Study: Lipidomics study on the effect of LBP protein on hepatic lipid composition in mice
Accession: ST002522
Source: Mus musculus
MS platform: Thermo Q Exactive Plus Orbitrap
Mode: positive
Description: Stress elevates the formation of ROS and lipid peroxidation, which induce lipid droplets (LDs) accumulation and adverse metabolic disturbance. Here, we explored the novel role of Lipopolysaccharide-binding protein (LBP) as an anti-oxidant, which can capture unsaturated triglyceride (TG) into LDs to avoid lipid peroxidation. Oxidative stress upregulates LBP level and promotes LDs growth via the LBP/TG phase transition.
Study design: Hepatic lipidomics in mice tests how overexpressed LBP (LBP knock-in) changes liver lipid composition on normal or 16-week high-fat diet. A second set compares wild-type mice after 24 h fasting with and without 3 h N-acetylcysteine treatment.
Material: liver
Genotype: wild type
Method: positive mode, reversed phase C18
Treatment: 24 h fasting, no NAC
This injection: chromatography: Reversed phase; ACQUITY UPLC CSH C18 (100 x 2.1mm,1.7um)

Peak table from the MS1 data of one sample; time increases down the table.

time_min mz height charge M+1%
1.01 279.227 1.0e6 - -
1.01 681.377 1.0e6 1 45
1.03 430.367 4.7e6 1 34
1.03 554.253 3.4e6 1 30
1.03 432.383 2.5e6 1 30
1.03 306.263 2.4e6 1 21
1.03 500.303 2.1e6 1 26
1.03 386.204 1.6e6 1 20
1.03 205.097 1.6e6 1 14
1.03 576.235 1.4e6 1 31
1.03 522.285 9.9e5 1 38
1.05 262.237 8.2e6 1 15
1.05 446.398 7.4e6 1 30
1.05 402.178 2.8e6 1 23
1.05 269.201 1.7e6 - -
1.05 210.050 1.5e6 - -
1.05 212.957 1.0e6 - -
1.07 444.382 6.7e6 1 32
1.07 226.024 1.4e6 - -
1.07 298.128 1.0e6 1 14
1.10 538.372 1.4e6 1 30
1.10 241.997 1.0e6 - -
1.10 328.224 1.0e6 - -
1.12 407.182 1.2e6 - -
1.14 290.268 1.4e7 1 18
1.14 265.111 4.5e6 - -
1.14 424.304 3.2e6 1 29
1.14 334.294 3.0e6 1 15
1.14 534.304 1.0e6 - -
1.16 227.154 1.5e7 1 16
1.16 546.304 4.9e6 1 31
1.16 518.310 3.3e6 1 31
1.16 679.315 2.3e6 1 39
1.16 532.290 1.5e6 - -
1.16 376.258 1.1e6 - -
1.18 516.331 1.2e7 1 39
1.18 437.192 9.9e6 1 22
1.18 477.379 4.5e6 1 34
1.18 537.258 4.5e6 1 41
1.18 641.358 3.7e6 1 40
1.18 499.114 2.3e6 - -
1.18 414.214 2.0e6 - -
1.18 393.285 1.9e6 - -
1.18 530.273 1.8e6 - -
1.18 211.122 1.3e6 - -
1.18 570.245 1.1e6 - -
1.18 612.331 1.1e6 - -
1.18 407.278 1.1e6 - -
1.18 584.333 1.1e6 - -
1.20 502.315 1.4e7 1 30
1.20 488.299 9.7e6 1 33
1.20 281.137 4.6e6 1 27
1.20 474.284 2.0e6 1 40
1.20 444.308 1.8e6 - -
1.20 295.117 1.7e6 - -
1.20 846.439 1.6e6 1 61
1.20 327.007 1.5e6 - -
1.20 463.362 1.2e6 - -
1.20 580.289 1.1e6 - -
1.21 459.248 3.1e6 - -
1.21 406.352 3.0e6 1 39
1.21 770.459 1.2e6 - -
1.23 274.259 2.0e6 - -
1.26 400.281 7.3e6 1 18
1.26 355.262 6.0e6 1 19
1.26 373.273 5.8e6 1 29
1.26 688.477 2.9e6 1 36
1.26 397.200 2.2e6 - -
1.26 540.388 9.7e5 - -
1.28 230.247 6.0e6 - -
1.28 356.255 6.0e6 1 19
1.28 458.216 3.4e6 - -
1.28 479.146 2.7e6 1 36
1.28 441.190 1.7e6 - -
1.28 644.451 1.3e6 - -
1.28 438.320 1.0e6 - -
1.29 340.281 2.3e6 - -
1.29 384.307 1.9e6 - -
1.29 301.225 1.8e6 - -
1.29 391.283 1.4e6 - -
1.29 353.208 1.2e6 - -
1.29 383.218 1.2e6 - -
1.29 447.249 1.2e6 - -
1.29 401.208 1.1e6 - -
1.29 244.263 1.0e6 - -
1.31 286.309 2.0e6 - -
1.33 414.372 3.4e6 1 30
1.33 304.299 1.9e6 - -
1.33 486.248 1.5e6 - -
1.33 214.252 1.4e6 - -
1.33 288.289 1.2e6 - -
1.35 272.258 3.1e6 1 14
1.35 256.263 2.1e6 - -
1.38 297.242 1.1e6 - -
1.40 580.278 2.8e6 1 29
1.40 621.303 2.3e6 - -
1.40 604.278 1.8e6 1 35
1.42 566.322 7.8e6 - -
1.42 428.388 3.8e6 1 32
1.42 428.312 1.2e6 - -
1.42 416.387 1.1e6 - -
1.42 432.382 1.1e6 - -
1.42 530.264 1.0e6 - -
1.44 556.279 1.2e7 1 31
1.44 390.357 1.2e7 1 27
1.44 543.326 4.0e6 - -
1.44 492.307 3.9e6 1 27
1.44 524.276 3.9e6 1 31
1.44 540.305 3.0e6 - -
1.44 440.336 2.8e6 1 23
1.44 384.286 2.1e6 - -
1.44 434.383 1.3e6 - -
1.44 387.288 1.2e6 - -
1.44 422.325 1.2e6 - -
1.44 638.329 1.0e6 - -
1.45 500.276 5.6e6 1 26
1.45 509.286 2.6e6 - -
1.45 388.250 2.5e6 - -
1.47 1173.626 5.7e6 1 69
1.47 568.296 4.9e6 - -
1.47 1157.653 3.5e6 1 77
1.47 1085.654 3.3e6 - -
1.47 869.636 2.6e6 1 74
1.47 568.094 1.7e6 - -
1.47 296.257 1.0e6 - -
1.49 468.307 1.1e7 1 21
1.49 658.334 6.2e6 - -
1.49 550.327 2.3e6 - -
1.49 530.322 1.0e6 - -
1.51 582.294 1.1e7 1 28
1.51 476.276 3.5e6 1 31
1.51 280.263 2.0e6 - -
1.51 311.257 1.2e6 - -
1.53 548.274 3.7e6 - -
1.53 564.247 2.6e6 - -
1.53 688.345 1.8e6 - -
1.53 430.403 1.8e6 - -
1.53 279.231 1.5e6 - -
1.53 298.273 1.5e6 - -
1.53 258.279 1.5e6 - -
1.55 1051.577 1.6e7 1 51
1.55 568.391 7.5e6 - -
1.55 634.334 4.1e6 - -
1.55 484.383 3.2e6 - -
1.55 1061.654 2.9e6 1 89
1.55 567.325 2.7e6 - -
1.55 279.158 2.6e6 - -
1.55 554.322 2.5e6 - -
1.55 528.409 2.3e6 - -
1.55 301.222 2.3e6 - -
1.55 551.330 1.3e6 - -
1.57 385.273 1.6e7 1 29
1.57 1037.655 2.7e6 - -
1.57 659.338 2.1e6 - -
1.57 1019.609 1.5e6 - -
1.59 1069.624 1.6e7 1 58
1.59 627.413 1.0e6 - -
1.61 1114.681 1.9e6 - -
1.61 398.325 1.7e6 - -
1.62 301.229 6.0e6 - -
1.62 440.357 2.7e6 - -
1.62 277.215 1.7e6 - -
1.64 1027.577 1.1e7 1 55
1.64 1013.656 3.9e6 1 45
1.64 1038.659 1.8e6 - -
1.64 610.334 1.7e6 - -
1.66 544.299 3.0e6 - -
1.66 396.331 2.2e6 - -
1.66 520.560 2.1e6 - -
1.66 395.326 1.3e6 - -
1.68 1021.624 1.8e7 1 59
1.68 361.273 1.2e7 1 25
1.68 448.341 7.6e6 1 33
1.68 1047.631 5.3e6 - -
1.68 1090.685 3.7e6 - -
1.70 1003.577 9.3e6 1 60
1.70 337.273 7.5e6 1 23
1.70 520.127 2.0e6 - -
1.70 467.276 1.7e6 - -
1.71 424.341 1.8e7 1 33
1.71 452.276 1.2e7 1 20
1.71 571.357 1.2e7 1 22
1.71 1065.679 7.7e6 1 38
1.71 520.293 7.4e6 - -
1.71 979.576 6.6e6 1 50
1.71 324.325 3.1e6 - -
1.71 485.286 3.0e6 - -
1.73 997.624 7.7e6 1 51
1.73 520.302 6.2e6 - -
1.73 1048.637 1.9e6 - -
1.73 1001.656 1.5e6 - -
1.75 511.302 1.3e6 - -
1.75 428.351 1.0e6 - -
1.77 558.294 1.0e7 1 40
1.77 354.336 1.5e6 - -
1.79 500.274 1.5e6 - -
1.81 542.321 1.5e7 1 30
1.81 366.336 6.0e6 1 28
1.81 529.311 4.3e6 1 19
1.81 318.299 1.5e6 - -
1.81 440.276 1.4e6 - -
1.81 596.371 1.3e6 - -
1.83 282.278 1.8e7 1 22
1.83 508.339 1.2e7 1 28
1.83 384.394 2.3e6 1 31
1.83 502.373 1.1e6 - -
1.85 418.388 6.0e6 1 27
1.85 504.308 5.8e6 1 30
1.85 371.326 2.2e6 - -
1.85 592.336 1.1e6 - -
1.85 460.268 1.1e6 - -
1.85 441.379 9.7e5 - -
1.87 410.409 1.0e6 - -
1.89 572.370 9.7e6 1 32
1.89 400.341 4.9e6 1 30
1.89 1037.652 1.5e6 - -
1.91 1015.670 1.0e7 1 65
1.91 535.298 2.8e6 1 30
1.91 466.292 1.8e6 - -
1.91 825.668 1.6e6 - -
1.91 342.372 1.1e6 - -
1.93 1013.652 8.8e6 1 51
1.93 400.377 4.1e6 - -
1.93 973.623 3.0e6 1 66
1.93 1030.629 1.5e6 - -
1.93 1067.698 1.5e6 - -
1.94 444.310 3.8e6 - -
1.94 496.406 3.7e6 - -
1.94 309.241 1.7e6 - -
1.94 442.367 1.7e6 - -
1.94 444.403 1.5e6 - -
1.96 1487.002 3.8e6 1 99
1.96 515.312 2.1e6 - -
1.96 1508.979 1.8e6 1 97
1.96 248.165 1.4e6 - -
1.96 478.311 1.4e6 - -
1.96 1003.159 1.0e6 - -
1.98 1029.628 3.0e6 - -
1.98 247.914 2.5e6 - -
2.00 478.328 5.9e6 1 34
2.00 586.334 4.2e6 1 34
2.00 493.386 1.5e6 - -
2.00 504.340 1.1e6 - -
2.02 247.921 1.5e6 - -
2.04 496.373 1.3e7 - -
2.07 356.351 1.2e7 1 22
2.07 530.323 3.2e6 - -
2.07 496.549 2.5e6 - -
2.07 531.272 2.1e6 - -
2.07 971.604 2.0e6 - -
2.10 426.357 1.4e7 1 22
2.10 529.397 4.4e6 1 45
2.10 342.336 3.6e6 - -
2.10 1402.904 1.5e6 - -
2.10 548.299 1.4e6 - -
2.12 313.272 7.7e6 1 24
2.12 436.281 6.7e6 1 29
2.12 1043.702 6.4e6 1 57
2.12 301.225 4.0e6 - -
2.12 1428.924 1.3e6 - -
2.12 555.411 1.1e6 - -
2.13 612.350 2.8e6 1 34
2.13 1386.876 1.7e6 - -
2.15 1001.655 4.4e6 1 63
2.17 476.273 3.1e6 - -
2.17 301.229 2.6e6 - -
2.17 697.361 1.1e6 - -
2.19 534.294 9.0e6 - -
2.19 462.296 2.6e6 1 42
2.19 1090.590 1.2e6 - -
2.19 403.283 1.2e6 - -
2.21 368.351 9.6e6 1 28
2.21 339.288 3.6e6 1 25
2.21 560.310 3.3e6 1 39
2.21 352.356 2.9e6 1 22
2.21 324.289 2.3e6 - -
2.21 540.364 1.2e6 - -
2.23 682.362 1.6e7 - -
2.23 637.304 1.2e7 1 35
2.23 959.607 1.1e7 1 55
2.23 724.409 2.2e6 1 60
2.23 580.359 1.4e6 - -
2.23 1413.893 1.1e6 - -
2.23 1116.603 1.0e6 - -
2.23 536.295 1.0e6 - -
2.25 738.424 5.4e6 1 47
2.25 1005.686 1.7e6 1 44
2.25 352.284 1.4e6 - -
2.25 498.201 1.4e6 - -
2.26 569.342 7.8e6 - -
2.26 758.568 3.9e6 - -
2.26 274.273 3.8e6 1 24
2.26 760.582 2.8e6 - -
2.26 782.568 2.2e6 - -
2.26 806.567 2.1e6 - -
2.26 876.797 1.4e6 - -
2.26 415.210 1.3e6 - -
2.26 834.598 1.3e6 - -
2.26 318.299 1.2e6 - -
2.26 900.797 1.1e6 1 52
2.26 989.655 9.7e5 1 53
2.28 683.365 5.6e6 1 27
2.28 460.268 1.1e6 - -
2.31 482.359 1.2e7 1 27
2.31 506.323 4.6e6 1 24
2.31 398.261 1.7e6 1 27
2.31 659.286 1.4e6 1 40
2.31 710.394 1.4e6 - -
2.33 513.318 1.2e6 - -
2.35 420.310 2.4e6 1 28
2.35 280.263 1.5e6 1 20
2.35 263.236 1.0e6 - -
2.37 532.336 8.1e6 1 29
2.37 504.342 1.2e6 - -
2.39 438.297 1.4e7 1 26
2.39 536.370 4.2e6 1 32
2.39 734.573 1.9e6 1 43
2.39 548.311 1.8e6 - -
2.39 259.205 1.3e6 1 19
2.41 508.375 1.0e7 1 28
2.41 412.287 4.9e6 1 27
2.41 530.357 1.5e6 1 31
2.43 739.528 1.1e7 1 42
2.43 755.502 4.5e6 1 50
2.43 620.409 2.6e6 1 41
2.43 738.531 2.3e6 - -
2.43 642.390 1.8e6 1 47
2.43 754.506 1.1e6 - -
2.45 446.419 4.0e6 1 27
2.45 464.313 3.7e6 1 30
2.45 534.450 1.2e6 1 33
2.48 429.226 1.5e6 - -
2.50 446.326 2.5e6 1 31
2.51 430.234 6.7e6 1 29
2.51 476.315 1.5e6 1 37
2.51 424.375 1.5e6 1 34
2.54 650.438 1.3e6 1 34
2.54 226.146 1.1e6 - -
2.56 380.349 1.9e6 1 28
2.58 720.630 1.1e6 1 53
2.60 542.321 8.0e6 1 29
2.60 566.321 3.4e6 1 31
2.60 590.321 3.2e6 1 36
2.60 408.292 1.6e6 - -
2.62 428.372 1.1e7 1 23
2.62 300.289 3.5e6 1 17
2.64 881.729 2.9e6 1 53
2.64 614.340 2.7e6 1 35
2.66 608.323 1.3e6 - -
2.68 1070.217 1.3e6 - -
2.68 644.377 1.1e6 - -
2.70 1069.715 1.0e7 1 56
2.70 525.420 3.0e6 - -
2.70 506.360 2.5e6 - -
2.70 543.343 1.8e6 2 74
2.70 452.314 1.7e6 1 48
2.70 627.471 1.6e6 1 48
2.70 1593.076 1.5e6 1 114
2.70 808.033 1.4e6 1 56
2.70 805.527 1.4e6 - -
2.70 1085.689 1.2e6 1 56
2.74 524.587 2.5e6 1 29
2.74 1045.716 9.9e5 - -
2.76 269.226 1.6e7 1 21
2.76 524.417 1.1e7 - -
2.76 614.366 8.4e6 1 33
2.76 524.284 1.5e6 - -
2.76 287.236 1.4e6 - -
2.78 582.424 2.8e6 - -
2.78 487.278 2.0e6 - -
2.78 524.443 1.8e6 - -
2.78 314.341 1.8e6 - -
2.78 326.304 1.6e6 - -
2.78 524.163 1.4e6 - -
2.80 1019.703 4.8e6 1 50
2.80 428.315 3.7e6 1 36
2.80 301.230 2.7e6 - -
2.80 528.381 1.5e6 - -
2.80 523.599 1.2e6 - -
2.80 1043.703 1.1e6 1 84
2.82 1073.748 2.7e6 1 85
2.82 1027.668 2.0e6 - -
2.82 298.346 1.7e6 - -
2.82 568.407 1.2e6 - -
2.84 572.367 7.6e6 1 32
2.84 534.294 2.4e6 - -
2.84 532.336 1.9e6 - -
2.84 454.388 1.3e6 - -
2.84 588.341 1.2e6 - -
2.84 1095.683 1.1e6 - -
2.88 464.313 9.1e6 1 24
2.88 370.367 2.8e6 1 39
2.88 388.287 2.7e6 1 37
2.88 301.224 1.4e6 - -
2.88 583.444 1.3e6 - -
2.88 1028.672 1.2e6 - -
2.88 1686.113 1.2e6 - -
2.88 482.524 1.1e6 - -
2.88 935.609 1.1e6 - -
2.90 1444.954 8.4e6 1 85
